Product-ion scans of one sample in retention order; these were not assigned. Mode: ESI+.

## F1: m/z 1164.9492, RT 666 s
158.963 6
226.950 20
294.934 10
362.932 7
430.911 10
498.897 6
501.184 4
543.200 4
566.920 5
685.436 100
686.441 53
687.444 22
788.283 4
866.880 4
1031.801 4
1096.361 6
1112.679 5
1164.954 15

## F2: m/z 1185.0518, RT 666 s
226.951 24
258.121 8
362.963 14
430.919 14
456.830 9
465.218 8
522.262 10
522.597 100
523.600 53
524.609 26
652.005 8
829.523 9
1032.792 8
1046.319 10
1051.347 8
1081.243 9
1144.727 9
1185.037 23

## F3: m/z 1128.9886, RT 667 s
158.963 7
226.951 11
286.920 8
362.926 23
430.912 11
447.902 10
466.535 100
467.538 37
519.228 8
587.350 8
627.829 7
658.454 9
686.434 9
770.848 9
827.707 13
931.645 8
990.807 8
1106.268 8

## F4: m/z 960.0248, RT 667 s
226.950 29
226.979 7
240.241 7
292.239 8
294.937 12
362.931 14
404.911 7
413.259 9
430.915 10
466.527 8
480.133 6
480.512 100
481.514 25
482.513 12
683.457 8
685.442 8
770.868 9
827.667 7

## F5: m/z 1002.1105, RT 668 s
158.961 13
226.951 30
294.931 6
339.241 8
362.926 9
420.888 7
453.874 6
466.535 11
467.551 17
520.590 7
522.597 100
523.599 43
524.604 18
543.390 7
589.427 7
685.499 6
702.863 9
896.791 7

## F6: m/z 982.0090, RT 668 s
158.967 16
218.914 19
226.952 28
227.959 11
268.961 12
319.149 13
369.285 11
501.465 10
502.285 11
502.493 100
503.500 25
503.548 11
570.832 10
582.873 10
788.865 10
838.853 9
891.726 9
982.002 19

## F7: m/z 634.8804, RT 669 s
136.112 4
158.963 21
159.970 6
226.950 84
227.954 9
294.938 12
362.926 100
363.928 7
364.929 7
430.913 62
431.914 10
432.923 5
482.533 6
498.900 21
536.573 6
566.887 12
569.382 4
631.429 4

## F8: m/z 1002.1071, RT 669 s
158.965 15
160.119 10
165.003 9
226.951 25
251.024 11
294.940 16
362.927 14
430.906 10
466.541 17
498.905 14
522.596 100
523.597 62
524.600 20
686.443 16
699.093 9
702.858 19
906.820 13
927.742 12

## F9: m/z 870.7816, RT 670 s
139.152 10
158.963 17
226.924 9
226.951 100
227.027 9
327.068 11
331.952 11
362.926 35
430.915 25
498.899 21
515.891 10
539.416 9
566.821 9
566.886 27
634.870 10
635.863 9
734.655 13
749.794 12

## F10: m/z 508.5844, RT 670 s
172.114 4
175.953 4
200.973 3
211.091 3
226.955 4
254.289 4
257.267 3
270.318 6
372.163 3
392.957 3
437.134 4
440.173 3
447.911 3
464.519 6
474.308 3
504.791 4
505.659 3
508.580 100

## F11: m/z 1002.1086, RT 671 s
65.924 16
158.957 8
226.949 44
294.948 9
362.925 13
430.926 17
466.489 8
466.533 20
467.535 9
518.512 9
521.617 8
522.596 100
523.604 49
524.595 14
634.877 9
702.853 22
728.788 9
833.835 10

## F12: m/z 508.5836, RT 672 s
174.941 3
177.870 3
226.949 6
239.255 3
241.267 3
254.291 3
325.827 3
336.928 3
364.931 4
371.158 5
442.293 3
454.498 3
467.802 3
471.110 3
505.519 5
505.757 4
506.533 6
508.581 100

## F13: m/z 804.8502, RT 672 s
146.118 63
147.092 11
147.121 10
158.961 15
185.017 9
226.951 100
252.876 9
294.939 20
362.926 38
430.915 40
474.316 11
498.902 12
522.591 15
566.889 10
634.871 26
770.852 10
773.595 10
800.679 9

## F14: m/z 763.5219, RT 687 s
90.973 4
158.964 9
216.928 4
226.951 16
227.004 4
298.920 4
352.906 4
360.927 4
362.922 7
421.840 5
434.890 5
494.570 7
522.593 5
530.835 5
638.864 4
736.523 4
761.662 4
763.517 100

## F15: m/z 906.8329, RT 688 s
226.952 100
362.926 27
430.914 34
498.899 14
537.255 12
538.259 22
539.261 21
565.244 19
566.887 11
608.263 11
625.260 33
626.271 18
634.878 18
702.866 24
770.847 27
886.568 19
903.566 42
904.561 66

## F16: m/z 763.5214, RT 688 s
226.952 10
243.948 3
277.147 3
353.086 5
363.932 3
430.917 8
446.897 3
449.290 4
468.263 3
493.316 3
522.591 5
523.597 4
568.299 6
736.514 4
737.548 3
760.857 5
761.536 3
763.517 100

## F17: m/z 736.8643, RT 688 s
158.965 42
209.043 13
226.949 100
243.943 9
271.907 9
294.932 9
317.919 10
362.924 52
366.926 9
404.931 10
430.914 56
457.286 14
498.904 11
566.890 15
598.367 11
667.048 12
702.865 16
704.871 9

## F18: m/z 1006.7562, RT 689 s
226.952 100
278.976 9
345.184 10
362.927 26
386.279 9
403.362 10
430.914 22
467.527 13
498.899 11
504.840 9
518.939 9
524.617 10
566.889 20
634.873 21
687.523 11
702.863 20
770.856 14
873.345 9

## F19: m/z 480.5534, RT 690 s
226.253 4
226.957 3
242.279 5
242.930 4
256.299 4
362.918 4
385.102 4
411.137 3
439.135 3
440.114 3
441.159 3
441.302 4
442.137 3
465.517 5
474.317 4
477.322 3
477.498 5
480.550 100

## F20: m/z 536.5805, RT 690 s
121.100 31
129.007 52
229.234 38
255.280 31
256.262 36
267.276 32
270.314 36
271.894 40
282.318 55
284.293 100
284.331 46
285.298 65
296.335 46
402.954 41
478.527 32
492.577 83
533.548 45
534.551 39

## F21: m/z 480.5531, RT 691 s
117.110 4
179.002 4
226.951 4
227.261 7
227.952 5
242.929 6
243.283 5
254.283 4
256.305 6
270.310 4
284.292 5
345.904 4
407.264 4
412.081 5
436.484 3
441.297 3
442.316 4
480.548 100

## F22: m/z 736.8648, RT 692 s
158.962 22
226.950 100
242.920 10
294.938 19
333.016 12
352.917 11
362.921 24
364.938 10
420.830 11
430.914 47
434.889 10
502.893 10
563.460 11
566.887 26
634.864 13
666.450 10
734.812 13
735.188 11

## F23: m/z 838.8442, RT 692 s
158.965 26
159.967 7
226.784 5
226.951 100
227.950 11
294.937 8
362.925 26
366.909 6
430.911 36
473.873 6
498.904 14
566.886 30
567.893 8
634.878 15
635.871 9
702.864 16
704.856 7
770.853 17

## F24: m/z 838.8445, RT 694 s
158.961 9
158.989 6
159.972 6
226.952 100
228.961 6
362.924 23
430.912 19
437.204 5
498.898 16
500.903 5
502.882 5
566.885 43
567.895 11
634.877 33
695.681 6
702.861 29
770.851 17
838.848 8

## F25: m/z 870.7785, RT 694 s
158.966 17
226.951 100
228.960 9
263.130 9
294.929 16
328.985 10
352.764 9
362.926 30
430.911 59
431.913 13
498.899 22
561.847 10
566.890 20
568.879 9
568.921 12
634.891 12
702.835 14
868.717 9

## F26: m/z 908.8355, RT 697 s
226.951 100
362.928 28
430.911 20
504.247 17
538.254 40
539.260 33
540.265 21
565.243 20
566.247 46
567.252 26
608.256 20
625.264 26
626.268 39
634.877 20
702.858 29
904.565 76
905.568 74
906.568 35

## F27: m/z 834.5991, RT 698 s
158.963 41
159.960 8
226.952 100
294.969 10
331.104 8
362.928 25
430.914 21
489.300 8
498.038 7
498.907 10
530.821 7
556.820 8
566.888 24
624.840 7
634.874 21
702.864 37
770.851 7
834.607 9

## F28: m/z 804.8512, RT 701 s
146.122 17
147.116 10
207.954 12
226.951 100
227.954 11
352.884 9
362.924 23
393.888 10
422.216 10
430.911 39
431.919 12
498.902 20
500.901 10
591.317 9
665.372 9
702.860 12
706.892 11
801.648 11

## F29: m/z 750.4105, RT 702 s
158.968 10
226.953 18
362.930 8
389.233 8
406.887 10
430.914 11
487.207 8
488.183 8
693.363 17
709.382 100
709.490 9
710.383 55
711.380 67
712.390 31
728.792 8
746.836 11
747.858 27
748.846 9

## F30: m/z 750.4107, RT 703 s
226.951 12
339.897 4
362.927 4
430.912 6
566.885 5
618.033 4
685.435 4
693.344 5
705.480 4
709.379 100
710.263 4
710.382 61
711.380 58
712.383 17
713.383 6
727.404 4
746.835 4
750.402 5

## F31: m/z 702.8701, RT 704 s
106.012 6
135.007 6
158.964 33
226.951 83
227.959 8
294.941 9
305.075 7
361.139 6
362.924 35
401.223 5
430.913 100
431.919 13
498.903 21
566.890 23
633.447 6
634.883 12
700.457 5
700.731 6

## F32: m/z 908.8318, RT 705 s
158.968 24
226.951 100
362.926 24
430.912 27
498.898 16
505.247 17
522.254 16
537.247 19
538.259 14
539.257 16
540.258 15
566.889 15
626.268 18
634.872 47
702.867 19
904.567 70
905.573 45
906.573 22

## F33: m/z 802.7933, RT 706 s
146.116 8
158.966 18
216.926 7
226.952 100
227.958 6
362.924 31
430.914 16
453.925 8
498.900 12
523.464 6
523.605 7
583.873 6
632.771 6
634.863 8
702.868 11
703.900 7
739.226 7
799.674 7

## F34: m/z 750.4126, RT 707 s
693.342 5
695.348 3
709.380 100
710.383 52
711.380 53
712.382 17
713.380 4

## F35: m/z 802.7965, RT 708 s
90.973 11
149.095 12
158.962 43
226.949 100
294.939 14
317.889 11
323.227 10
352.896 9
362.924 63
363.923 16
376.051 10
403.233 11
420.808 10
430.911 55
498.402 10
498.899 22
499.925 10
799.692 11

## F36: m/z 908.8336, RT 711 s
158.965 18
226.951 100
228.954 15
362.930 22
430.915 31
498.908 14
515.248 13
539.263 21
566.242 19
566.886 13
575.267 13
608.251 14
627.270 16
634.880 19
702.858 13
904.561 22
905.570 46
906.574 21

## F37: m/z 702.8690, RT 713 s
158.965 22
226.951 53
233.040 4
289.103 10
290.100 4
294.937 4
305.074 6
345.159 22
348.086 4
361.137 8
362.924 31
401.222 10
430.912 100
431.916 10
498.899 22
566.890 15
634.873 5
702.865 4

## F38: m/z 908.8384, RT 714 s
158.965 15
226.953 100
362.924 28
430.916 34
498.903 21
503.248 10
537.245 10
539.258 13
566.889 19
577.277 9
634.880 44
702.865 19
703.872 11
770.847 24
840.838 9
904.565 18
905.564 22
906.829 9

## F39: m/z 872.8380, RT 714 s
158.964 16
226.951 100
333.161 9
362.926 39
368.883 9
430.914 23
498.896 21
566.879 16
634.880 12
702.872 13
735.810 12
802.800 11
808.336 10
830.277 24
869.632 11
870.696 13
870.779 12
871.115 9

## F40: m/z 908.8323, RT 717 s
158.963 15
225.946 8
226.951 100
227.950 15
227.976 8
228.958 13
362.928 22
430.914 26
498.898 16
566.888 18
626.274 10
627.285 10
634.877 25
655.434 8
702.858 17
770.852 22
838.837 12
904.553 11

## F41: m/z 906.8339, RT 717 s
226.951 100
362.928 27
430.915 18
498.903 15
515.244 8
565.243 11
566.890 10
607.252 8
625.266 11
626.262 9
634.874 35
635.882 13
702.862 17
770.849 33
838.837 11
903.561 36
904.567 39
904.674 9

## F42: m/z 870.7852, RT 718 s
158.964 30
226.953 100
294.942 12
338.123 7
362.929 15
401.234 7
430.914 43
437.171 8
498.896 8
566.885 21
634.878 12
702.864 9
800.805 10
829.145 9
832.283 19
833.289 13
867.858 7
868.571 12

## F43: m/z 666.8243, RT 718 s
158.965 26
188.140 10
226.952 100
227.958 12
232.901 11
258.291 11
286.111 10
294.972 11
311.291 15
362.925 39
430.912 44
510.551 18
511.554 12
520.602 13
525.565 14
566.898 16
634.883 19
664.727 13

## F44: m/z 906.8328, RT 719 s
158.964 17
226.952 100
362.927 44
430.912 19
503.240 9
538.251 11
565.243 8
566.242 12
566.883 8
575.268 11
626.272 8
634.886 14
662.303 7
702.860 25
770.852 16
838.840 16
903.560 24
904.567 25

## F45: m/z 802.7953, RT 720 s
158.962 23
193.191 8
226.951 100
227.955 13
228.954 11
256.959 14
279.198 9
294.941 12
329.231 9
362.927 51
430.913 47
498.898 34
499.904 10
566.885 10
600.856 11
634.881 9
757.580 8
800.524 9

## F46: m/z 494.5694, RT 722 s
90.976 2
111.119 2
158.965 5
204.914 2
223.943 1
226.951 17
242.283 4
243.290 2
252.879 1
256.299 2
270.314 3
358.955 1
362.927 4
436.880 1
454.964 2
491.597 2
492.556 4
494.567 100

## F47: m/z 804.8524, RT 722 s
158.965 11
226.758 6
226.952 100
294.940 6
362.930 27
425.905 6
430.914 16
490.860 7
498.903 35
511.943 6
531.426 6
566.889 11
568.907 9
577.026 7
634.878 15
661.794 6
728.841 6
733.636 6

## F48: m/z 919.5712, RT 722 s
226.951 100
346.205 21
362.930 29
375.218 32
477.254 25
485.254 22
491.245 23
498.888 29
504.246 43
536.250 29
566.889 28
591.252 21
615.423 22
634.897 25
650.857 26
677.978 25
769.305 23
919.560 96

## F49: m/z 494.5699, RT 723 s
158.964 3
226.951 14
242.846 1
256.254 1
269.330 2
270.321 2
271.280 1
271.319 2
289.907 1
362.929 2
363.931 1
425.880 1
430.241 1
430.915 2
452.501 2
454.972 1
492.550 5
494.565 100

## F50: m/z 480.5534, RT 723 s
158.962 8
175.955 4
200.211 5
226.949 4
228.259 4
243.286 4
256.299 4
257.303 4
302.990 4
326.956 4
346.049 4
406.365 4
425.884 4
439.139 4
441.291 9
442.296 6
464.517 4
480.548 100

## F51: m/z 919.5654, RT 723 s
158.966 21
226.951 54
294.943 22
477.267 26
491.243 21
507.268 24
516.246 19
518.229 19
531.238 20
535.260 21
536.242 19
563.258 24
564.265 22
578.290 25
604.262 28
633.288 20
901.561 19
919.556 100

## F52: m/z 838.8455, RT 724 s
159.001 17
227.007 100
228.008 6
295.011 9
363.015 25
431.019 43
432.016 9
499.017 21
567.023 55
568.028 15
569.031 5
608.416 6
635.031 32
703.033 49
703.152 6
771.033 29
815.104 5
835.823 6

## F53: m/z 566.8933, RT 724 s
159.002 64
227.006 100
228.007 9
229.012 6
253.969 6
260.087 6
266.034 6
295.012 25
296.011 10
362.406 8
363.015 85
431.017 53
431.096 10
432.023 6
499.017 8
511.683 7
532.996 6
563.652 6

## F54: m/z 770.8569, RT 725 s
159.005 34
227.006 100
228.016 14
229.006 6
295.006 9
345.266 6
357.199 5
363.014 26
364.037 5
366.106 6
431.020 24
435.011 7
499.022 29
500.021 6
567.027 17
621.576 6
635.027 21
703.032 23

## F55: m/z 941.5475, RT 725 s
159.002 25
227.008 100
363.013 70
431.018 26
514.358 19
522.729 19
537.353 20
543.336 20
558.359 25
559.361 19
585.381 43
628.405 22
635.026 32
643.405 20
673.427 38
674.429 21
897.752 17
923.750 20

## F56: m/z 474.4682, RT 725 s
135.088 38
172.155 30
194.168 34
201.001 32
227.002 86
235.192 42
263.187 38
287.113 41
337.023 47
363.006 30
425.399 34
471.441 100
472.203 27
472.355 93
472.440 38
474.463 50

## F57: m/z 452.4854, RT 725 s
179.029 40
191.025 28
200.248 57
203.958 30
227.010 35
228.288 100
249.975 31
260.122 35
370.911 28
381.367 31
449.325 29
450.807 34

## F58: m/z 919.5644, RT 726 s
227.062 86
477.493 60
491.480 53
504.487 46
518.484 36
519.526 36
535.524 73
536.503 68
549.513 35
563.532 80
564.537 48
578.570 100
579.572 56
622.574 35
623.581 34
651.594 50
901.986 41
902.980 34

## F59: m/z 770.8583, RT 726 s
159.041 11
160.047 4
227.060 100
229.079 4
231.093 4
350.269 4
363.101 25
389.087 4
431.124 12
499.144 18
500.148 4
543.787 4
567.165 7
568.163 4
635.182 11
637.195 5
703.203 4
767.895 4

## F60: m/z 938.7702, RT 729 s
227.061 100
295.078 29
363.100 46
431.122 58
499.144 20
523.862 19
557.489 32
558.494 42
559.500 21
567.166 31
571.519 22
585.526 30
643.562 31
644.572 58
645.578 30
897.967 33
923.974 28
937.131 20

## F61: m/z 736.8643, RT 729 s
227.061 100
228.066 9
244.057 8
265.024 9
363.103 32
431.121 58
431.164 20
432.126 17
433.131 14
460.564 10
499.139 13
522.842 13
567.171 17
634.630 9
635.182 9
674.278 9
695.933 9
733.891 8

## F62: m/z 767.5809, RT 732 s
159.003 22
219.152 9
227.007 100
228.010 5
295.006 8
363.011 16
431.019 24
432.016 8
490.127 6
499.019 38
500.017 6
566.156 5
567.021 18
568.030 5
635.028 14
711.871 5
765.023 5
765.672 6

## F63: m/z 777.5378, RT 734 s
158.961 9
226.953 10
236.144 6
268.951 6
362.930 6
390.262 8
430.910 12
437.887 7
458.869 6
522.582 10
565.305 7
640.826 6
733.511 6
750.573 7
774.535 6
774.874 13
775.885 7
777.531 100

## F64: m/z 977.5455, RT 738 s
158.963 33
226.952 100
294.943 24
362.925 53
430.914 41
593.209 29
594.214 21
623.231 17
631.251 52
632.258 20
702.866 21
770.860 25
838.842 24
871.514 21
909.546 26
910.538 22
931.538 24
932.545 17

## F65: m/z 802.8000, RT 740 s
158.963 12
226.951 100
362.924 25
378.904 8
386.250 10
397.034 9
430.911 29
446.883 8
498.900 11
522.635 8
523.454 8
566.893 18
633.376 11
634.899 11
664.796 8
671.830 8
702.857 12
800.500 9

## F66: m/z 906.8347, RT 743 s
226.950 30
362.924 9
430.915 9
511.245 10
537.226 86
538.228 21
555.236 56
556.239 22
581.217 38
582.217 16
587.261 28
588.263 16
613.240 36
614.247 9
631.252 100
632.254 34
634.878 12
770.856 14

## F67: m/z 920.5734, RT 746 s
226.949 91
327.165 30
362.925 78
413.258 28
448.227 31
491.232 37
518.230 29
535.310 32
563.275 35
566.889 30
589.242 37
591.261 66
594.263 31
623.398 34
636.320 31
717.781 30
787.824 33
920.572 100

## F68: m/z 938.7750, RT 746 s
158.964 19
226.951 100
227.953 19
352.912 13
362.927 35
430.914 45
498.900 22
503.241 26
504.239 26
522.587 13
566.894 16
634.413 12
693.287 12
702.856 14
770.848 12
838.854 15
919.787 13
935.552 30

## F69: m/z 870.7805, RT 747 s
54.976 15
158.961 15
226.952 100
227.965 15
228.957 18
279.967 11
294.938 14
362.925 16
430.914 42
431.452 11
456.850 10
498.900 14
566.891 19
634.871 16
755.576 11
770.867 16
825.578 11
867.573 13

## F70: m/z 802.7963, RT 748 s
158.965 12
226.952 100
243.939 8
254.968 8
279.184 8
294.950 7
326.952 8
362.926 24
363.934 7
392.822 8
430.908 18
432.274 8
498.900 8
634.879 7
702.874 7
770.862 10
799.630 10
800.535 7

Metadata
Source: Cyanobacteria
Instrument: maXis
Preparation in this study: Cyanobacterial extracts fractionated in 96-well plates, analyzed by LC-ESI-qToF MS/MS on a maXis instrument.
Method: LC-ESI-qToF MS/MS, maXis
Project: Cyanobacteria
